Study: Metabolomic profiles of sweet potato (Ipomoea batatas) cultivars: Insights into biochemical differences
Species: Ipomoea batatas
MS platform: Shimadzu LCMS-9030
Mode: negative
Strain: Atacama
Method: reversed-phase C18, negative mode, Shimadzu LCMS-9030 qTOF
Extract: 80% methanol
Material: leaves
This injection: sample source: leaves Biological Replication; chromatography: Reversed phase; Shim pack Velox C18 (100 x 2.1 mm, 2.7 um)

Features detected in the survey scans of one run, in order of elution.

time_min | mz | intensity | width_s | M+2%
3.84 | 901.1275 | 2.4e3 | 5 | -
3.84 | 914.1190 | 1.6e3 | 3 | -
3.84 | 661.1600 | 1.5e3 | 3 | -
3.84 | 483.0689 | 1.2e3 | 3 | -
3.85 | 395.1498 | 4.4e3 | 3 | -
3.85 | 516.6358 | 4.3e3 | 10 | -
3.85 | 515.5462 | 4.3e3 | 7 | -
3.85 | 813.2067 | 4.0e3 | 3 | 29
3.85 | 805.0768 | 2.5e3 | 7 | -
3.85 | 881.2184 | 2.3e3 | 2 | -
3.85 | 883.1426 | 1.8e3 | 6 | -
3.85 | 575.1418 | 1.8e3 | 3 | -
3.85 | 440.1111 | 1.8e3 | 3 | -
3.85 | 898.2083 | 1.4e3 | 2 | -
3.85 | 701.1419 | 1.2e3 | 3 | -
3.85 | 433.2082 | 1.2e3 | 4 | -
3.85 | 407.0545 | 3.7e3 | 3 | 37
3.85 | 743.1642 | 3.2e3 | 3 | -
3.85 | 535.1109 | 2.3e3 | 4 | -
3.85 | 302.0388 | 2.3e3 | 4 | -
3.85 | 367.0140 | 1.8e3 | 3 | -
3.85 | 666.2083 | 1.5e3 | 3 | -
3.85 | 903.2012 | 1.5e3 | 3 | -
3.85 | 630.0536 | 1.1e3 | 6 | -
3.85 | 740.1921 | 1.1e3 | 8 | -
3.85 | 512.1411 | 1.0e3 | 5 | -
3.85 | 469.0485 | 3.2e3 | 3 | -
3.85 | 453.0599 | 1.9e3 | 3 | -
3.85 | 599.1455 | 1.9e3 | 5 | -
3.85 | 417.0834 | 1.7e3 | 3 | -
3.85 | 442.1269 | 1.4e3 | 5 | -
3.85 | 346.0703 | 1.2e3 | 5 | -
3.85 | 991.1474 | 1.1e3 | 3 | -
3.86 | 845.0907 | 3.7e3 | 3 | 24
3.86 | 516.6154 | 3.1e3 | 5 | -
3.86 | 514.9254 | 2.7e3 | 2 | -
3.86 | 835.1757 | 1.4e3 | 5 | -
3.86 | 579.1358 | 1.4e3 | 3 | -
3.86 | 512.9697 | 1.3e3 | 3 | -
3.86 | 514.7401 | 1.1e3 | 2 | -
3.86 | 516.9563 | 1.1e3 | 4 | -
3.86 | 895.1952 | 1.4e3 | 5 | -
3.86 | 478.1078 | 1.3e3 | 2 | -
3.86 | 519.0935 | 1.0e3 | 10 | -
3.86 | 516.5870 | 3.8e3 | 12 | -
3.86 | 516.9320 | 1.3e3 | 2 | -
3.86 | 517.8091 | 1.2e3 | 8 | -
3.86 | 337.0569 | 1.1e3 | 3 | -
3.86 | 518.0255 | 1.1e3 | 7 | -
3.86 | 512.8078 | 1.1e3 | 3 | -
3.86 | 512.5339 | 1.1e3 | 2 | -
3.86 | 514.0554 | 1.1e3 | 2 | -
3.86 | 517.9955 | 1.0e3 | 11 | -
3.87 | 516.6634 | 4.5e3 | 12 | -
3.87 | 513.2017 | 3.0e3 | 13 | -
3.87 | 725.1720 | 2.2e3 | 9 | -
3.87 | 517.6445 | 2.0e3 | 14 | -
3.87 | 512.0845 | 1.6e3 | 3 | -
3.87 | 927.1882 | 1.5e3 | 6 | -
3.87 | 512.6169 | 1.5e3 | 2 | -
3.87 | 191.0140 | 1.1e3 | 1 | -
3.87 | 513.5115 | 1.0e3 | 2 | -
3.87 | 837.1937 | 4.2e3 | 4 | -
3.87 | 516.5292 | 3.1e3 | 10 | -
3.87 | 517.7847 | 1.7e3 | 5 | -
3.87 | 516.9039 | 1.6e3 | 7 | -
3.87 | 729.1478 | 1.0e3 | 7 | -
3.87 | 519.1660 | 9.8e2 | 6 | -
3.88 | 517.0914 | 3.0e3 | 12 | -
3.88 | 517.2035 | 2.3e3 | 13 | -
3.88 | 993.2325 | 1.6e3 | 6 | -
3.88 | 512.7362 | 1.3e3 | 1 | -
3.88 | 517.4822 | 1.2e3 | 9 | -
3.88 | 512.6727 | 1.2e3 | 1 | -
3.88 | 518.7025 | 1.1e3 | 12 | -
3.88 | 516.7739 | 4.3e3 | 12 | -
3.88 | 515.9945 | 4.2e3 | 9 | -
3.88 | 515.8354 | 4.1e3 | 11 | -
3.88 | 516.8411 | 2.7e3 | 12 | -
3.88 | 517.6731 | 2.4e3 | 13 | -
3.88 | 512.8392 | 1.6e3 | 4 | -
3.88 | 518.6466 | 1.6e3 | 12 | -
3.88 | 518.7314 | 1.1e3 | 11 | -
3.88 | 516.8054 | 3.2e3 | 11 | -
3.88 | 989.2385 | 1.8e3 | 6 | -
3.88 | 516.4461 | 1.5e3 | 4 | -
3.88 | 519.1980 | 1.3e3 | 7 | -
3.89 | 516.7433 | 3.6e3 | 11 | -
3.89 | 518.6466 | 1.6e3 | 12 | -
3.89 | 516.2611 | 1.3e3 | 4 | -
3.89 | 514.8612 | 1.1e3 | 2 | -
3.89 | 517.8576 | 1.0e3 | 5 | -
3.89 | 513.3658 | 9.8e2 | 3 | -
3.89 | 519.1288 | 3.4e3 | 17 | -
3.89 | 173.0454 | 2.7e3 | 5 | -
3.89 | 517.6218 | 2.3e3 | 5 | -
3.89 | 517.7310 | 2.3e3 | 13 | -
3.89 | 514.2036 | 1.7e3 | 4 | -
3.89 | 969.2710 | 1.4e3 | 4 | -
3.89 | 797.1419 | 1.3e3 | 8 | -
3.89 | 513.0189 | 1.1e3 | 3 | -
3.89 | 512.9122 | 1.0e3 | 3 | -
3.90 | 516.3951 | 3.1e3 | 11 | -
3.90 | 551.0973 | 2.5e3 | 10 | -
3.90 | 517.0189 | 2.2e3 | 13 | -
3.90 | 515.4622 | 1.9e3 | 5 | -
3.90 | 512.5292 | 1.8e3 | 3 | -
3.90 | 990.2407 | 1.4e3 | 4 | -
3.90 | 513.1534 | 1.3e3 | 3 | -
3.90 | 515.9121 | 3.9e3 | 3 | -
3.90 | 512.9868 | 2.0e3 | 1 | -
3.90 | 517.2679 | 1.7e3 | 14 | -
3.90 | 633.0571 | 1.7e3 | 4 | -
3.90 | 516.9865 | 1.6e3 | 15 | -
3.90 | 709.1414 | 1.3e3 | 2 | -
3.90 | 511.1885 | 1.2e3 | 4 | -
3.90 | 516.3144 | 2.8e3 | 6 | -
3.90 | 516.3420 | 2.5e3 | 5 | -
3.90 | 517.5578 | 2.0e3 | 13 | -
3.90 | 512.8712 | 1.4e3 | 2 | -
3.91 | 516.6912 | 4.2e3 | 11 | -
3.91 | 516.5558 | 3.0e3 | 13 | -
3.91 | 517.7587 | 2.0e3 | 11 | -
3.91 | 518.6098 | 1.9e3 | 8 | -
3.91 | 512.6225 | 1.4e3 | 2 | -
3.91 | 518.6754 | 1.3e3 | 11 | -
3.91 | 518.5744 | 1.1e3 | 12 | -
3.91 | 512.6144 | 2.2e3 | 3 | -
3.91 | 512.9372 | 1.4e3 | 2 | -
3.91 | 769.1994 | 1.1e3 | 4 | -
3.92 | 517.7026 | 2.3e3 | 8 | -
3.92 | 611.1187 | 1.9e3 | 2 | -
3.92 | 805.1691 | 1.6e3 | 5 | -
3.92 | 981.2724 | 1.0e3 | 3 | -
3.92 | 859.2346 | 2.8e3 | 4 | -
3.92 | 516.3668 | 1.8e3 | 2 | -
3.92 | 463.2554 | 1.3e3 | 2 | -
3.92 | 963.2611 | 1.2e3 | 2 | -
3.92 | 512.0971 | 1.2e3 | 2 | -
3.92 | 977.2083 | 1.1e3 | 3 | -
3.92 | 367.1066 | 4.0e3 | 6 | -
3.92 | 755.1859 | 1.3e3 | 6 | -
3.92 | 901.2155 | 1.1e3 | 2 | -
3.93 | 447.1340 | 1.5e3 | 5 | -
3.93 | 883.1974 | 1.2e3 | 2 | -
3.93 | 881.1273 | 3.8e3 | 4 | -
3.93 | 515.5342 | 2.6e3 | 3 | -
3.93 | 705.1566 | 1.3e3 | 4 | -
3.93 | 901.1874 | 1.0e3 | 2 | -
3.94 | 863.1702 | 4.4e3 | 7 | -
3.94 | 512.9985 | 1.6e3 | 1 | -
3.94 | 753.6100 | 1.4e3 | 7 | -
3.94 | 815.2054 | 1.4e3 | 7 | -
3.94 | 512.8981 | 1.3e3 | 2 | -
3.94 | 366.0012 | 1.0e3 | 3 | -
3.94 | 627.1976 | 4.4e3 | 7 | -
3.94 | 515.0551 | 3.8e3 | 2 | -
3.94 | 841.2236 | 3.6e3 | 5 | -
3.94 | 839.1992 | 3.1e3 | 11 | -
3.94 | 809.1781 | 2.4e3 | 5 | -
3.94 | 779.1785 | 1.7e3 | 5 | -
3.94 | 357.1557 | 1.3e3 | 4 | -
3.94 | 727.2237 | 1.2e3 | 4 | -
3.94 | 514.7694 | 1.0e3 | 3 | -
3.95 | 487.1255 | 4.2e3 | 5 | -
3.95 | 343.1074 | 4.2e3 | 4 | -
3.95 | 593.1503 | 2.1e3 | 7 | -
3.95 | 542.1312 | 1.9e3 | 5 | -
3.95 | 512.9252 | 1.3e3 | 3 | -
3.95 | 137.0241 | 1.3e3 | 9 | -
3.95 | 823.1583 | 1.3e3 | 5 | -
3.95 | 429.1437 | 1.2e3 | 6 | -
3.95 | 516.9561 | 1.2e3 | 5 | -
3.95 | 509.0888 | 1.1e3 | 2 | -
3.95 | 495.0437 | 3.2e3 | 7 | -
3.95 | 753.1074 | 2.1e3 | 6 | -
3.95 | 337.1509 | 1.5e3 | 4 | -
3.96 | 364.9979 | 4.1e3 | 4 | -
3.96 | 977.2294 | 3.1e3 | 5 | -
3.96 | 465.1441 | 2.7e3 | 4 | -
3.96 | 529.1002 | 2.5e3 | 6 | -
3.96 | 957.2702 | 1.8e3 | 3 | -
3.96 | 513.1614 | 1.5e3 | 5 | -
3.96 | 194.3665 | 1.2e3 | 8 | -
3.96 | 443.1436 | 1.2e3 | 2 | -
3.96 | 475.2192 | 1.2e3 | 4 | -
3.96 | 496.0435 | 1.2e3 | 3 | -
3.96 | 583.1719 | 1.1e3 | 5 | -
3.96 | 194.3835 | 1.0e3 | 5 | -
3.96 | 723.1583 | 4.2e3 | 15 | -
3.96 | 691.1675 | 4.0e3 | 4 | -
3.96 | 193.4111 | 4.0e3 | 6 | -
3.96 | 725.2098 | 2.8e3 | 4 | -
3.96 | 507.1234 | 2.7e3 | 2 | -
3.96 | 767.1854 | 2.1e3 | 6 | -
3.96 | 512.9906 | 2.0e3 | 3 | -
3.96 | 543.1165 | 1.5e3 | 8 | -
3.96 | 629.1959 | 1.3e3 | 6 | -
3.96 | 829.2188 | 1.3e3 | 10 | -
3.96 | 825.1691 | 1.1e3 | 3 | -
3.96 | 787.1760 | 1.0e3 | 5 | -
3.96 | 884.1916 | 9.8e2 | 3 | -
3.96 | 193.5510 | 3.9e3 | 5 | -
3.96 | 625.1236 | 3.1e3 | 5 | -
3.96 | 193.6174 | 3.1e3 | 4 | -
3.96 | 462.1134 | 3.1e3 | 6 | -
3.96 | 193.7170 | 2.9e3 | 4 | -
3.96 | 855.1816 | 2.9e3 | 12 | -
3.96 | 193.4882 | 2.8e3 | 6 | -
3.96 | 473.1097 | 2.5e3 | 11 | -
3.96 | 193.6666 | 2.5e3 | 6 | -
3.96 | 193.8313 | 2.4e3 | 6 | -
3.96 | 467.1596 | 2.4e3 | 5 | -
3.96 | 160.9849 | 2.3e3 | 2 | -
3.96 | 491.1219 | 2.2e3 | 7 | -
3.96 | 865.1822 | 1.9e3 | 8 | -
3.96 | 512.0961 | 1.8e3 | 9 | -
3.96 | 511.1848 | 1.4e3 | 5 | -
3.96 | 840.2089 | 1.4e3 | 4 | -
3.96 | 539.1009 | 1.4e3 | 5 | -
3.96 | 665.1533 | 1.3e3 | 9 | -
3.96 | 194.2764 | 1.3e3 | 6 | -
3.96 | 291.0281 | 1.1e3 | 6 | -
3.97 | 514.9921 | 4.2e3 | 5 | -
3.97 | 553.1608 | 3.6e3 | 4 | -
3.97 | 193.5193 | 3.0e3 | 2 | -
3.97 | 367.0134 | 2.5e3 | 4 | -
3.97 | 193.7991 | 1.9e3 | 4 | -
3.97 | 525.1074 | 1.9e3 | 5 | -
3.97 | 762.0928 | 1.6e3 | 6 | -
3.97 | 193.6498 | 1.6e3 | 5 | -
3.97 | 132.0213 | 1.4e3 | 7 | -
3.97 | 194.2579 | 1.4e3 | 7 | -
3.97 | 797.1954 | 1.3e3 | 8 | -
3.97 | 875.1986 | 1.3e3 | 12 | -
3.97 | 221.0852 | 1.2e3 | 4 | -
3.97 | 194.6154 | 1.1e3 | 7 | -
3.97 | 496.9477 | 4.3e3 | 6 | -
3.97 | 477.1048 | 4.2e3 | 6 | -
3.97 | 193.4436 | 4.1e3 | 5 | -
3.97 | 193.5681 | 3.7e3 | 6 | -
3.97 | 871.1800 | 3.4e3 | 5 | -
3.97 | 442.1476 | 2.5e3 | 4 | -
3.97 | 193.7490 | 1.7e3 | 5 | -
3.97 | 851.1624 | 1.5e3 | 5 | -
3.97 | 513.9884 | 1.4e3 | 4 | -
3.97 | 596.1370 | 1.0e3 | 8 | -
3.98 | 453.0717 | 4.2e3 | 4 | -
3.98 | 647.1419 | 4.0e3 | 8 | -
3.98 | 505.2664 | 3.7e3 | 5 | -
3.98 | 448.0974 | 3.5e3 | 5 | -
3.98 | 440.0209 | 3.4e3 | 5 | -
3.98 | 193.4566 | 3.1e3 | 3 | -
3.98 | 193.5021 | 3.0e3 | 5 | -
3.98 | 193.7651 | 2.8e3 | 4 | -
3.98 | 559.1469 | 2.6e3 | 4 | -
3.98 | 516.0182 | 2.2e3 | 3 | -
3.98 | 546.1349 | 2.1e3 | 20 | -
3.98 | 193.7337 | 2.0e3 | 4 | -
3.98 | 512.9620 | 1.7e3 | 10 | -
3.98 | 474.9657 | 1.6e3 | 15 | -
3.98 | 588.2493 | 1.4e3 | 5 | -
3.98 | 193.7009 | 2.7e3 | 5 | -
3.98 | 479.1967 | 2.5e3 | 4 | -
3.98 | 275.0327 | 1.9e3 | 6 | -
3.98 | 353.0654 | 1.8e3 | 5 | -
3.98 | 300.0274 | 1.7e3 | 5 | -
3.98 | 675.1365 | 1.5e3 | 13 | -
3.98 | 193.8468 | 1.4e3 | 5 | -
3.98 | 899.2092 | 1.2e3 | 12 | -
3.98 | 194.3094 | 1.1e3 | 7 | -
3.98 | 711.1756 | 1.0e3 | 2 | -
3.98 | 271.0252 | 9.9e2 | 3 | -
3.99 | 823.2153 | 3.8e3 | 5 | -
3.99 | 411.1334 | 3.2e3 | 5 | -
3.99 | 671.1205 | 2.4e3 | 8 | -
3.99 | 315.0512 | 2.3e3 | 5 | -
3.99 | 507.1308 | 2.0e3 | 7 | -
3.99 | 767.0963 | 2.0e3 | 5 | -
3.99 | 504.1247 | 1.9e3 | 6 | -
3.99 | 872.1818 | 1.5e3 | 10 | -
3.99 | 194.3260 | 1.3e3 | 6 | -
3.99 | 963.2146 | 1.3e3 | 5 | -
3.99 | 497.0223 | 1.0e3 | 3 | -
3.99 | 489.1050 | 3.2e3 | 6 | -
3.99 | 160.9817 | 1.9e3 | 4 | -
3.99 | 648.1460 | 1.8e3 | 9 | -
3.99 | 229.0273 | 1.4e3 | 8 | -
3.99 | 449.1028 | 1.4e3 | 4 | -
3.99 | 497.1102 | 4.5e3 | 5 | -
3.99 | 502.5532 | 3.7e3 | 10 | -
3.99 | 721.1448 | 1.7e3 | 7 | -
3.99 | 991.2005 | 1.5e3 | 5 | -
3.99 | 827.1869 | 1.4e3 | 20 | -
3.99 | 193.1938 | 1.4e3 | 4 | -
4.00 | 453.1542 | 3.1e3 | 2 | -
4.00 | 579.1372 | 2.1e3 | 5 | -
4.00 | 692.1364 | 2.0e3 | 8 | -
4.00 | 787.1605 | 1.6e3 | 6 | -
4.00 | 436.0802 | 1.4e3 | 5 | -
4.00 | 672.1240 | 1.2e3 | 6 | -
4.00 | 455.1566 | 1.0e3 | 5 | -
4.00 | 632.1561 | 1.0e3 | 4 | -
4.00 | 841.1326 | 3.9e3 | 5 | -
4.00 | 193.3257 | 3.5e3 | 6 | -
4.00 | 999.2777 | 1.8e3 | 4 | -
4.00 | 951.2073 | 1.6e3 | 5 | -
4.00 | 314.0754 | 1.2e3 | 4 | -
4.01 | 760.1153 | 3.8e3 | 7 | -
4.01 | 193.7812 | 2.1e3 | 1 | -
4.01 | 781.2029 | 2.0e3 | 5 | 50
4.01 | 671.1989 | 1.4e3 | 4 | -
4.01 | 825.2208 | 1.4e3 | 4 | -
4.01 | 515.7331 | 1.0e3 | 2 | -
4.01 | 439.1621 | 3.2e3 | 5 | -
4.01 | 659.2600 | 2.4e3 | 5 | -
4.01 | 583.5692 | 2.1e3 | 6 | -
4.01 | 715.1302 | 1.9e3 | 10 | -
4.01 | 469.1696 | 1.9e3 | 8 | -
4.01 | 881.1695 | 1.5e3 | 2 | -
4.01 | 883.1803 | 1.4e3 | 8 | -
4.01 | 598.1071 | 1.2e3 | 5 | -
4.01 | 611.1819 | 2.4e3 | 8 | -
4.01 | 710.1795 | 2.2e3 | 13 | -
4.01 | 661.1807 | 2.0e3 | 3 | -
4.01 | 567.1761 | 1.8e3 | 4 | -
4.01 | 690.1483 | 1.5e3 | 9 | -
4.01 | 580.1427 | 1.2e3 | 3 | -
4.01 | 745.2604 | 1.2e3 | 5 | -
4.01 | 834.1243 | 1.2e3 | 5 | -
4.01 | 775.1254 | 1.1e3 | 7 | -
4.02 | 691.1331 | 4.4e3 | 7 | -
4.02 | 676.1467 | 4.0e3 | 7 | -
4.02 | 132.9984 | 3.3e3 | 1 | -
4.02 | 673.1219 | 1.8e3 | 9 | -
4.02 | 349.1517 | 1.7e3 | 5 | -
4.02 | 453.1423 | 1.2e3 | 2 | -
4.02 | 922.1488 | 1.2e3 | 4 | -
4.02 | 978.2063 | 9.9e2 | 2 | -
4.02 | 841.6345 | 3.0e3 | 5 | -
4.02 | 719.1670 | 2.5e3 | 5 | -
4.02 | 681.1669 | 2.4e3 | 2 | -
4.02 | 522.2652 | 2.2e3 | 7 | -
4.02 | 576.0597 | 1.3e3 | 6 | -
4.02 | 619.1475 | 1.2e3 | 4 | -
4.02 | 307.0853 | 1.1e3 | 3 | -
4.03 | 193.0008 | 3.8e3 | 2 | -
4.03 | 701.1303 | 1.9e3 | 8 | -
4.03 | 239.1289 | 1.8e3 | 5 | -
4.03 | 601.1613 | 1.4e3 | 5 | -
4.03 | 503.5574 | 1.3e3 | 6 | -
4.03 | 493.1357 | 1.2e3 | 5 | -
4.03 | 519.2454 | 2.7e3 | 6 | -
4.03 | 309.1018 | 1.7e3 | 6 | -
4.03 | 849.1343 | 1.5e3 | 8 | -
4.03 | 515.8967 | 1.4e3 | 2 | -
4.03 | 597.2203 | 1.3e3 | 6 | -
4.03 | 854.1930 | 1.0e3 | 3 | -
4.04 | 841.2562 | 3.1e3 | 3 | -
4.04 | 845.2012 | 2.6e3 | 6 | -
4.04 | 591.0649 | 1.6e3 | 8 | -
4.04 | 351.0794 | 1.3e3 | 2 | -
4.04 | 497.3345 | 1.2e3 | 5 | -
4.04 | 549.1329 | 1.2e3 | 5 | -
4.04 | 930.1500 | 1.1e3 | 2 | -
4.04 | 895.1793 | 1.1e3 | 2 | -
4.04 | 193.3035 | 1.1e3 | 2 | -
4.04 | 583.0676 | 4.2e3 | 7 | -
4.04 | 317.0705 | 3.1e3 | 4 | -
4.04 | 833.1988 | 2.2e3 | 4 | -
4.04 | 655.1330 | 1.9e3 | 5 | -
4.04 | 612.1822 | 1.2e3 | 3 | -
4.04 | 751.1542 | 1.0e3 | 5 | -
4.04 | 496.0481 | 1.0e3 | 6 | -
4.04 | 519.1397 | 2.9e3 | 4 | -
4.04 | 885.1915 | 2.7e3 | 15 | -
4.04 | 223.0614 | 1.8e3 | 4 | -
4.04 | 520.2455 | 1.4e3 | 3 | -
4.04 | 720.1694 | 1.4e3 | 4 | -
4.04 | 711.1853 | 1.1e3 | 4 | -
4.04 | 610.1389 | 1.0e3 | 8 | -
4.05 | 503.0539 | 2.9e3 | 8 | -
4.05 | 244.9863 | 2.5e3 | 19 | -
4.05 | 430.1552 | 2.3e3 | 5 | -
4.05 | 431.1360 | 2.0e3 | 5 | -
4.05 | 857.1943 | 1.8e3 | 11 | -
4.05 | 571.0778 | 1.8e3 | 5 | -
4.05 | 691.1691 | 1.5e3 | 6 | -
4.05 | 597.3878 | 1.2e3 | 4 | -
4.05 | 535.1074 | 1.1e3 | 2 | -
4.05 | 561.1260 | 3.1e3 | 5 | -
4.05 | 706.1522 | 2.2e3 | 8 | -
4.05 | 475.2562 | 2.1e3 | 4 | -
4.05 | 699.1355 | 1.8e3 | 6 | -
4.05 | 577.1937 | 1.4e3 | 4 | -
4.05 | 287.0966 | 1.1e3 | 4 | -
4.06 | 461.0735 | 1.1e3 | 5 | -
4.06 | 353.0151 | 4.1e3 | 1 | -
4.06 | 371.1354 | 3.6e3 | 5 | -
4.06 | 549.2533 | 1.7e3 | 4 | -
